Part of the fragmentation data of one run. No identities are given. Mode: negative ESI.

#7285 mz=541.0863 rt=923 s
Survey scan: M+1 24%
[
140.9441 , 3
195.0223 , 9
212.9921 , 5
213.0140 , 75
231.0262 , 4
257.0048 , 4
282.7472 , 3
497.0960 , 100
497.1791 , 6
]

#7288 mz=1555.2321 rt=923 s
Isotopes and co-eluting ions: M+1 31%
[
192.6373 , 48
197.3980 , 43
202.6717 , 56
218.9285 , 71
218.9497 , 100
384.1405 , 52
570.5471 , 51
680.3799 , 47
874.9727 , 62
1105.6857 , 50
]

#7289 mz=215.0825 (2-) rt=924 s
[
50.7068 , 16
55.7753 , 14
60.6521 , 27
66.4989 , 18
100.7786 , 19
106.6341 , 15
116.9944 , 17
125.8726 , 21
128.9959 , 27
166.9918 , 54
171.1523 , 15
182.8584 , 22
194.9882 , 100
195.0058 , 28
206.0556 , 15
218.9153 , 27
218.9382 , 29
]

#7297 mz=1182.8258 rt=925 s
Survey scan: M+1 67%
[
84.8825 , 80
95.1276 , 92
109.9383 , 89
197.1285 , 100
225.1627 , 81
522.2427 , 92
539.3016 , 87
1182.8162 , 92
]

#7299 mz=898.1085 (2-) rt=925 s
[
124.5002 , 39
227.2027 , 100
290.4141 , 35
372.7990 , 34
386.3755 , 32
443.5998 , 31
1312.0707 , 38
1359.9979 , 36
]

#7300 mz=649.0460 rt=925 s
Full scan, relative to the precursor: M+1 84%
[
61.0040 , 23
107.0809 , 10
121.0863 , 10
302.1910 , 20
435.0230 , 28
649.0445 , 100
]

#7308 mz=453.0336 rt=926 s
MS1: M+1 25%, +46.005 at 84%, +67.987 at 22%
[
143.0105 , 26
166.8880 , 7
209.1488 , 7
213.0137 , 60
217.2355 , 25
286.9969 , 7
453.0343 , 100
]

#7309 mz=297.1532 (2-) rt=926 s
[
50.8748 , 1
61.0052 , 3
92.1116 , 1
92.9268 , 2
111.9527 , 2
117.3346 , 2
161.7341 , 2
183.0111 , 8
184.0181 , 3
185.4006 , 1
228.9878 , 3
231.9180 , 2
248.9939 , 2
256.0252 , 2
256.9836 , 7
276.9903 , 6
297.1527 , 100
302.1886 , 3
]

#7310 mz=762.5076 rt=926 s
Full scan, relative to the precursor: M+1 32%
[
58.9390 , 45
61.0029 , 100
77.9496 , 40
138.0098 , 40
330.6949 , 44
580.2668 , 46
]

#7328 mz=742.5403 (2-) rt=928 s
[
51.7855 , 44
56.6179 , 40
57.6333 , 36
61.0144 , 76
63.8301 , 43
75.0097 , 41
90.0028 , 49
99.0229 , 41
117.5688 , 41
132.8884 , 38
198.4229 , 36
202.1487 , 41
209.1839 , 43
255.2339 , 67
279.2326 , 100
302.2432 , 83
303.0889 , 46
713.2007 , 47
]

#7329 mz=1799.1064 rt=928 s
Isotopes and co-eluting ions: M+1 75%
[
124.1731 , 43
213.5798 , 45
424.7596 , 45
630.2482 , 49
1799.1093 , 100
]

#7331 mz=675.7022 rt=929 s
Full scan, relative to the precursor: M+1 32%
[
56.0136 , 38
61.0033 , 100
63.9303 , 39
83.1039 , 41
286.9590 , 53
660.3699 , 46
675.6970 , 62
]

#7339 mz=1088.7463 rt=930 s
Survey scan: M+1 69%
[
143.1183 , 43
155.0818 , 53
186.1249 , 30
197.1292 , 54
211.1406 , 17
216.0419 , 100
225.1595 , 22
256.2031 , 29
580.8505 , 19
666.4953 , 21
667.6985 , 20
996.9457 , 21
1088.7527 , 34
]

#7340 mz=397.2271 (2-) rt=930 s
[
60.6862 , 14
66.0078 , 8
72.9636 , 9
96.9588 , 45
129.8091 , 9
217.9355 , 21
217.9590 , 20
339.2010 , 13
348.5995 , 9
397.2262 , 100
]

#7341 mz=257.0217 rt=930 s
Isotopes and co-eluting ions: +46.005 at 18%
[
81.0561 , 8
83.0132 , 8
196.9840 , 8
213.0139 , 100
216.9891 , 22
236.9962 , 12
257.0218 , 47
]

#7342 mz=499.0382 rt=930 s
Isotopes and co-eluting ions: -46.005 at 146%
[
213.0148 , 18
424.4676 , 18
436.6804 , 14
453.0325 , 100
]

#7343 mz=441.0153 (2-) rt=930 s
[
50.3238 , 5
52.4999 , 5
59.1557 , 5
60.8306 , 11
72.2994 , 5
82.2338 , 5
86.5954 , 5
96.9589 , 19
97.2981 , 5
161.7526 , 5
215.6652 , 34
236.6273 , 6
267.0868 , 6
290.2407 , 6
320.8687 , 5
391.3990 , 5
441.0171 , 100
452.1473 , 5
]

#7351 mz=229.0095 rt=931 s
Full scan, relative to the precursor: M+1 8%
[
229.0092 , 100
]

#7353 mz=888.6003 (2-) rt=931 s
[
129.5934 , 15
134.9439 , 14
155.8446 , 13
199.1704 , 19
227.2012 , 100
279.4143 , 14
539.2923 , 16
652.3879 , 14
674.4105 , 20
759.9938 , 15
888.6086 , 27
]

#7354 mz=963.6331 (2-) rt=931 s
[
210.0165 , 97
216.8914 , 95
227.2015 , 100
289.1386 , 22
615.9701 , 26
732.4841 , 26
755.3900 , 24
849.0204 , 29
]

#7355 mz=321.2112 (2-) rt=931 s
[
52.6315 , 2
60.7334 , 4
69.1787 , 2
75.9620 , 2
96.9589 , 48
216.8788 , 10
240.9878 , 2
252.9896 , 4
254.9858 , 9
272.9950 , 3
280.9830 , 5
300.9905 , 7
321.2104 , 100
]

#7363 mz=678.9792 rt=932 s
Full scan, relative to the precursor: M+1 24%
[
166.9919 , 100
174.0273 , 4
184.0439 , 5
314.9861 , 16
661.7881 , 5
678.9796 , 10
]

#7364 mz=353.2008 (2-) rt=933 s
[
51.0506 , 2
57.2495 , 2
58.8649 , 2
61.0048 , 3
61.0079 , 5
82.1475 , 2
82.3247 , 2
96.9589 , 39
133.6619 , 2
145.8927 , 2
266.9866 , 5
312.9857 , 3
332.9749 , 4
353.2006 , 100
]

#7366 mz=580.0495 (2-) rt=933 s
[
50.7814 , 6
51.0631 , 5
60.7175 , 6
94.9357 , 5
95.8529 , 5
139.0633 , 5
146.0930 , 5
148.4382 , 5
217.1979 , 10
217.2226 , 16
221.4895 , 5
255.2321 , 4
367.0353 , 7
403.9666 , 5
580.0490 , 100
]

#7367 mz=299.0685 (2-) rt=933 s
[
50.2966 , 5
60.7151 , 10
70.5749 , 5
80.1501 , 5
86.2504 , 5
171.8970 , 5
175.1472 , 4
175.2942 , 6
213.0141 , 14
217.1897 , 6
217.2106 , 16
232.9851 , 7
238.9928 , 8
257.0218 , 100
259.0003 , 6
278.9845 , 54
299.0673 , 48
]

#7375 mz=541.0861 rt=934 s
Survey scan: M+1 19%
[
144.9639 , 4
172.8500 , 3
187.1733 , 3
193.9250 , 3
195.0225 , 7
213.0140 , 70
231.0244 , 4
257.0043 , 4
497.0955 , 100
532.8783 , 3
]

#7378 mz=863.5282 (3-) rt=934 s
[
435.0217 , 100
]

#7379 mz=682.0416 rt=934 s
[
55.0376 , 31
143.0105 , 31
213.0132 , 44
453.0321 , 100
470.7647 , 33
527.2457 , 32
682.0400 , 62
]

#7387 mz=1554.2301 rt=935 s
[
175.6052 , 74
241.0129 , 100
260.7903 , 76
531.5284 , 80
611.4590 , 94
616.8384 , 99
]

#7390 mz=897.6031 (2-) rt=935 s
[
124.3014 , 46
146.7130 , 52
162.1028 , 39
163.8813 , 41
190.3051 , 43
227.2031 , 100
227.7861 , 53
258.1740 , 40
258.5529 , 40
644.9190 , 46
]

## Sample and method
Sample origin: Mus musculus
MS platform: Thermo Q Exactive HF-X Orbitrap
Genotype: p53 K316P mutant
Method: reversed phase C18 lipidomics, positive/negative switching
Extract: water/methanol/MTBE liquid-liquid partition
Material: liver
Strain: C57BL/6J
Run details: chromatography: Reversed phase; Acquity BEH C18 (100 x 2.1mm, 1.7um)
Project: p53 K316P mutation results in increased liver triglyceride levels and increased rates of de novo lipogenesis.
